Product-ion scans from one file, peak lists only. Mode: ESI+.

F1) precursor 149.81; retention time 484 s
(130.91, 1000)
(120.90, 472)
(102.94, 153)
(131.92, 142)
(132.88, 99)
(119.97, 96)
(106.88, 77)
(92.86, 75)
(121.91, 73)
(107.88, 60)

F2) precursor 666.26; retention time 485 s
(647.18, 1000)
(523.22, 983)
(605.26, 923)
(619.21, 650)
(648.13, 506)
(590.22, 409)
(524.28, 314)
(493.19, 310)
(606.24, 306)
(567.28, 277)

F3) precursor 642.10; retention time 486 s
(622.92, 1000)
(623.90, 271)
(453.06, 201)
(454.00, 48)

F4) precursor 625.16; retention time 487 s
(454.03, 1000)
(453.03, 571)
(393.95, 188)
(393.01, 87)
(345.98, 58)
(607.15, 54)
(605.90, 48)
(291.92, 43)

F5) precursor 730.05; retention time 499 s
(411.21, 1000)
(611.35, 915)
(319.16, 876)
(529.48, 623)
(401.25, 533)
(711.87, 531)
(711.02, 308)
(519.39, 226)
(712.95, 139)
(655.42, 136)

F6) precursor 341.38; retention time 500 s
(323.10, 1000)
(322.00, 711)
(305.27, 211)
(324.06, 209)
(257.08, 126)
(229.90, 123)
(325.03, 103)
(216.91, 73)
(331.85, 72)
(294.13, 71)

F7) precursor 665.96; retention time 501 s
(647.22, 1000)
(523.16, 887)
(605.22, 872)
(619.17, 475)
(648.20, 339)
(590.24, 313)
(620.22, 234)
(524.12, 225)
(538.17, 219)
(550.18, 211)

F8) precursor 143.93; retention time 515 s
(96.88, 1000)
(101.82, 365)
(100.85, 301)
(97.85, 274)
(124.83, 202)
(119.88, 117)
(116.02, 58)
(112.93, 54)

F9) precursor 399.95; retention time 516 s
(381.95, 1000)
(250.07, 711)
(381.02, 339)
(298.07, 305)
(382.95, 143)
(251.07, 107)
(269.97, 94)
(296.27, 74)
(208.09, 54)
(299.04, 44)

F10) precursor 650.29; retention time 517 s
(631.27, 1000)
(507.18, 658)
(589.29, 537)
(603.26, 424)
(632.23, 408)
(604.30, 209)
(489.21, 208)
(477.17, 205)
(574.24, 193)
(567.34, 170)

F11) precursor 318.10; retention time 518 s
(299.01, 1000)
(300.05, 464)
(256.20, 204)
(248.88, 80)
(163.06, 70)
(257.01, 66)
(308.85, 53)
(301.10, 48)
(272.90, 41)

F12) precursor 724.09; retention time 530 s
(704.99, 1000)
(623.43, 814)
(706.08, 772)
(500.93, 298)
(707.01, 277)
(624.50, 239)
(633.10, 236)
(381.07, 195)
(638.85, 194)
(649.08, 172)

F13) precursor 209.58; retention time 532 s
(181.00, 1000)
(124.91, 804)
(84.00, 369)
(190.90, 363)
(152.95, 357)
(191.93, 322)
(152.03, 203)
(145.95, 144)
(166.93, 119)
(69.90, 109)

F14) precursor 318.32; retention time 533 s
(299.06, 1000)
(300.05, 275)
(256.24, 166)
(163.09, 67)

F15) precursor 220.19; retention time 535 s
(177.07, 1000)
(149.05, 155)
(151.05, 149)
(192.01, 74)
(163.14, 46)

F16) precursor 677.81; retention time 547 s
(659.09, 1000)
(660.07, 714)
(658.21, 626)
(457.11, 458)
(632.10, 401)
(661.02, 350)
(633.24, 255)
(610.01, 228)
(603.09, 189)
(593.00, 140)

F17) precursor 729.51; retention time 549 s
(611.44, 1000)
(411.19, 949)
(319.17, 948)
(529.43, 772)
(401.25, 691)
(711.14, 430)
(710.08, 411)
(712.04, 303)
(610.46, 164)
(582.11, 141)

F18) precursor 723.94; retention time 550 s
(623.44, 1000)
(704.99, 838)
(706.09, 733)
(676.88, 646)
(707.02, 321)
(501.03, 287)
(649.48, 280)
(679.12, 225)
(381.11, 217)
(677.89, 209)

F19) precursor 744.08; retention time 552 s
(425.25, 1000)
(319.22, 989)
(625.40, 973)
(401.25, 945)
(543.40, 854)
(724.96, 486)
(725.91, 407)
(727.01, 141)
(696.85, 124)
(659.00, 121)

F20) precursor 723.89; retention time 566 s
(706.01, 1000)
(705.14, 815)
(587.54, 551)
(707.00, 479)
(677.88, 461)
(500.99, 400)
(623.54, 400)
(676.99, 394)
(704.41, 366)
(382.04, 313)

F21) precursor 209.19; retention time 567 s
(189.88, 1000)
(191.05, 529)
(181.05, 382)
(124.88, 327)
(83.93, 170)
(180.06, 128)
(152.95, 121)
(173.01, 99)
(192.03, 78)
(166.98, 67)

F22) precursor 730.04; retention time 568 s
(712.07, 1000)
(713.10, 436)
(711.03, 312)
(411.35, 266)
(319.29, 259)
(609.44, 234)
(611.34, 216)
(656.92, 211)
(686.85, 180)
(558.02, 166)

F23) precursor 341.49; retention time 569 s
(323.17, 1000)
(322.09, 409)
(305.20, 300)
(325.00, 115)
(324.07, 101)
(229.97, 82)
(256.99, 77)
(272.95, 68)
(216.99, 67)
(251.00, 49)

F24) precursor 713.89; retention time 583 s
(695.88, 1000)
(695.09, 802)
(694.25, 789)
(696.93, 707)
(566.21, 272)
(654.68, 181)
(629.75, 169)
(667.00, 150)
(639.05, 147)
(370.18, 143)

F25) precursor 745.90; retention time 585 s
(726.86, 1000)
(626.39, 975)
(544.52, 785)
(426.38, 638)
(319.22, 605)
(728.14, 573)
(425.33, 511)
(625.39, 501)
(320.19, 448)
(727.53, 381)

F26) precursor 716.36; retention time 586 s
(319.20, 1000)
(597.29, 996)
(397.19, 910)
(515.34, 800)
(401.23, 571)
(696.69, 164)
(598.40, 162)
(698.03, 161)
(698.98, 146)
(697.42, 135)

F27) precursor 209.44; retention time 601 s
(190.97, 1000)
(181.02, 671)
(124.97, 438)
(192.08, 406)
(173.01, 400)
(152.97, 301)
(166.01, 222)
(83.98, 220)
(167.83, 174)
(167.02, 149)

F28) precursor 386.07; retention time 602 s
(367.14, 1000)
(325.04, 805)
(287.17, 479)
(295.00, 369)
(368.29, 337)
(276.97, 155)
(205.09, 94)
(349.14, 92)
(339.07, 67)
(202.97, 66)

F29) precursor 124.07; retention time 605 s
(80.85, 1000)
(94.96, 490)
(105.87, 219)
(66.93, 144)
(81.93, 143)
(56.91, 120)
(69.85, 113)
(78.96, 100)
(96.95, 77)
(106.95, 75)

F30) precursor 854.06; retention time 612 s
(834.84, 1000)
(835.72, 439)
(467.41, 326)
(836.39, 267)
(499.33, 238)
(806.62, 196)
(823.55, 186)
(808.54, 95)
(691.78, 64)
(837.68, 58)

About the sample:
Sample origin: Streptomyces coelicolor
Mass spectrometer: LTQ FT
Preparation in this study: nanoDESI-MS directly from colonies on agar; polar and non-polar extraction solvents; LTQ FT instrument.
Time: day 5
Method: nanoDESI-MS polar
Material: colony on agar
Treatment: HYM signaling metabolite
Data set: Streptomyces coelicolor vs. bacterial signaling molecules
Accession: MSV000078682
